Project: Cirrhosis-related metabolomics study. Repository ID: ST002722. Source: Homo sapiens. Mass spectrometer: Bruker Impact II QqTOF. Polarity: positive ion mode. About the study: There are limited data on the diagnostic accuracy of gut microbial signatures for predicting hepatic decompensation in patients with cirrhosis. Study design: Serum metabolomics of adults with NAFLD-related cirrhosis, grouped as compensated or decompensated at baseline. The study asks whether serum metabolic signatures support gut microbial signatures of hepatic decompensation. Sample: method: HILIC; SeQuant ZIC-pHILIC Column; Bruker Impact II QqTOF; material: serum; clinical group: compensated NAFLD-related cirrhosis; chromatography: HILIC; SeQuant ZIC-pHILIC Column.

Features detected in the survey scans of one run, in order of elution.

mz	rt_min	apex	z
776.946	3.07	8.3e2	-
606.399	3.07	8.1e2	-
549.384	3.07	7.4e2	-
704.092	3.07	6.9e2	-
795.153	3.07	6.8e2	-
719.305	3.12	9.6e2	-
785.753	3.12	8.9e2	-
280.175	3.16	2.3e3	-
655.442	3.16	1.8e3	-
141.055	3.16	1.2e3	-
209.117	3.16	1.2e3	-
357.278	3.16	9.3e2	-
754.332	3.16	8.5e2	-
585.269	3.16	7.7e2	-
771.144	3.16	7.2e2	-
708.995	3.16	6.9e2	-
193.143	3.16	6.0e2	-
275.184	3.21	2.2e3	-
225.112	3.21	1.6e3	-
271.242	3.21	1.5e3	-
500.322	3.21	1.4e3	-
733.913	3.21	1.1e3	-
695.486	3.21	1.0e3	-
742.711	3.21	9.6e2	-
668.466	3.21	9.3e2	-
751.532	3.21	8.3e2	-
807.058	3.21	6.2e2	-
129.074	3.21	6.0e2	-
400.196	3.26	1.8e3	-
411.330	3.26	1.4e3	-
246.080	3.26	1.2e3	-
727.909	3.26	1.1e3	-
718.708	3.26	1.1e3	-
200.146	3.26	1.0e3	-
670.468	3.26	1.0e3	-
432.236	3.26	9.7e2	-
877.569	3.26	7.2e2	-
158.119	3.31	9.4e2	-
715.504	3.31	7.2e2	-
726.163	3.31	6.8e2	-
695.288	3.31	6.4e2	-
405.211	3.36	1.6e3	-
854.585	3.36	1.3e3	-
528.257	3.36	1.2e3	-
882.615	3.36	1.0e3	-
876.603	3.36	9.8e2	-
346.121	3.36	9.6e2	-
762.339	3.36	8.5e2	-
798.557	3.36	8.2e2	-
756.021	3.36	7.3e2	-
806.757	3.36	6.6e2	-
731.314	3.36	5.5e2	-
195.102	3.41	2.2e3	-
426.079	3.41	1.0e3	-
743.519	3.41	9.2e2	-
829.783	3.41	8.3e2	-
386.238	3.41	7.0e2	-
786.749	3.41	6.9e2	-
864.601	3.41	6.5e2	-
670.308	3.41	6.4e2	-
760.322	3.46	8.2e2	-
709.332	3.46	7.3e2	-
173.118	3.46	7.3e2	-
780.743	3.50	1.1e3	-
832.586	3.50	1.0e3	-
750.729	3.50	9.2e2	-
745.727	3.50	8.0e2	-
721.340	3.50	6.9e2	-
706.491	3.50	6.5e2	-
361.223	3.50	6.2e2	-
248.149	3.55	1.9e3	-
116.071	3.55	1.4e3	-
693.086	3.55	7.6e2	-
800.363	3.55	6.2e2	-
86.060	3.60	2.0e3	-
113.060	3.60	1.3e3	-
72.081	3.60	1.3e3	-
135.081	3.60	1.1e3	-
377.132	3.60	9.7e2	-
634.261	3.60	9.6e2	-
742.719	3.60	9.5e2	-
785.040	3.60	8.4e2	-
827.379	3.60	7.9e2	-
698.697	3.60	7.4e2	-
250.988	3.65	1.3e3	-
247.154	3.65	8.5e2	-
115.112	3.65	7.8e2	-
772.141	3.65	7.7e2	-
301.118	3.65	7.6e2	-
712.903	3.65	7.0e2	-
820.969	3.65	6.1e2	-
722.099	3.70	9.6e2	-
710.496	3.70	8.8e2	-
191.092	3.70	7.0e2	-
685.144	3.70	6.9e2	-
658.460	3.70	6.5e2	-
176.092	3.75	2.3e3	-
492.234	3.75	1.8e3	-
412.286	3.75	1.3e3	-
430.294	3.75	1.2e3	-
